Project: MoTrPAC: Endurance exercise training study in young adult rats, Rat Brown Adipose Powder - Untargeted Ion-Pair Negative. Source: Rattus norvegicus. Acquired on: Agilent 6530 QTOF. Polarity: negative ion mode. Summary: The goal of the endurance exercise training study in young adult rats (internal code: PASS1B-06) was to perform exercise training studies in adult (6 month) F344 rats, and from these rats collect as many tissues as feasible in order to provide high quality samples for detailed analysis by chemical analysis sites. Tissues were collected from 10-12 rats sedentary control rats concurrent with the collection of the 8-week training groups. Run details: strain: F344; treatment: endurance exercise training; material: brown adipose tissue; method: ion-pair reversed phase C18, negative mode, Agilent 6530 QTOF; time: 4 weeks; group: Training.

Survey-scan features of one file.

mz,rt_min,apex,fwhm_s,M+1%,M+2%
345.135,10.39,7.2e3,6,-,-
694.129,10.39,6.4e3,6,-,-
271.057,10.39,3.0e3,3,-,-
521.983,10.41,9.5e3,38,16,-
403.009,10.43,1.0e4,5,-,-
388.061,10.43,1.0e4,6,16,-
629.156,10.43,9.5e3,5,31,-
410.043,10.43,8.0e3,7,17,-
607.173,10.43,5.2e3,5,32,-
651.138,10.43,4.5e3,5,28,-
495.020,10.43,3.4e3,6,-,-
517.004,10.43,3.2e3,6,-,-
347.050,10.43,3.0e3,7,-,-
128.035,10.43,2.9e3,6,-,-
404.019,10.43,2.8e3,5,-,-
96.010,10.43,2.3e3,6,-,-
832.060,10.44,5.4e3,7,27,-
653.153,10.44,2.9e3,6,-,-
854.044,10.44,2.7e3,8,33,-
432.025,10.44,2.7e3,5,-,-
790.169,10.44,2.6e3,6,49,-
481.978,10.46,2.9e3,24,-,-
967.225,10.46,2.5e3,7,-,-
493.106,10.49,3.6e3,6,34,-
161.914,10.49,2.2e3,22,-,-
172.992,10.53,3.0e3,6,-,-
316.921,10.53,2.9e3,11,-,-
687.108,10.53,2.5e3,6,-,-
130.944,10.53,2.5e3,11,-,-
462.067,10.54,5.9e3,5,17,-
486.876,10.54,3.6e3,8,-,-
484.049,10.54,3.4e3,7,-,-
212.002,10.54,2.8e3,5,-,-
713.258,10.56,1.0e4,5,43,16
515.089,10.56,1.0e4,6,23,9
600.067,10.56,6.5e3,6,-,-
798.235,10.56,5.8e3,5,-,-
874.111,10.56,5.3e3,5,37,21
896.093,10.56,4.2e3,5,-,-
512.115,10.56,3.9e3,6,-,-
509.141,10.56,3.9e3,6,-,-
685.047,10.56,2.8e3,6,-,-
543.965,10.56,2.6e3,25,-,-
509.072,10.56,2.5e3,6,-,-
883.215,10.56,2.5e3,5,-,-
443.064,10.56,2.4e3,6,-,-
918.075,10.56,2.4e3,5,-,-
594.051,10.56,2.2e3,6,-,-
612.948,10.58,1.2e4,11,21,6
634.930,10.58,6.7e3,9,-,-
719.908,10.58,5.4e3,10,21,-
401.899,10.58,4.5e3,8,-,-
804.885,10.58,3.7e3,9,-,-
549.952,10.58,2.8e3,10,-,-
889.863,10.58,2.8e3,8,-,-
697.925,10.58,2.6e3,9,-,-
589.922,10.58,2.5e3,11,-,-
571.855,10.58,2.4e3,8,-,-
628.928,10.58,2.2e3,13,-,-
504.944,10.61,4.7e3,10,-,-
465.108,10.61,4.3e3,6,-,-
850.109,10.61,4.0e3,10,28,-
1056.950,10.61,3.4e3,9,22,-
528.101,10.61,3.0e3,6,-,-
872.093,10.61,2.5e3,5,-,-
610.113,10.61,2.2e3,6,-,-
1173.951,10.63,4.2e3,5,41,-
877.925,10.63,3.0e3,5,-,-
720.963,10.63,2.5e3,5,-,-
786.928,10.63,2.2e3,5,-,-
1129.986,10.64,1.2e4,5,38,-
1151.967,10.64,7.0e3,5,31,16
792.946,10.64,6.9e3,5,-,-
1084.977,10.64,3.4e3,5,-,-
698.984,10.64,3.2e3,5,-,-
1062.998,10.64,2.8e3,5,-,-
678.953,10.64,2.6e3,6,-,-
1123.991,10.64,2.6e3,5,-,-
864.127,10.64,2.5e3,7,-,-
782.134,10.66,7.7e3,6,43,-
701.951,10.66,4.3e3,5,-,-
679.967,10.66,4.2e3,6,-,-
1145.969,10.66,3.0e3,5,-,-
902.021,10.66,2.4e3,4,73,-
616.976,10.66,2.2e3,5,-,-
686.141,10.68,9.8e3,6,34,14
854.081,10.68,4.5e3,7,-,-
976.087,10.71,4.8e3,9,-,-
828.114,10.71,3.1e3,7,-,-
909.663,10.73,3.0e3,6,34,-
593.021,10.74,1.1e4,6,19,7
506.090,10.74,3.8e3,5,-,-
885.092,10.74,3.2e3,8,48,-
884.075,10.74,2.9e3,5,-,-
882.117,10.74,2.5e3,8,35,-
1002.199,10.74,2.3e3,4,76,-
621.037,10.78,9.3e3,7,27,9
1035.172,10.78,7.2e3,9,43,22
312.999,10.78,3.9e3,5,-,-
346.056,10.78,2.2e3,14,-,-
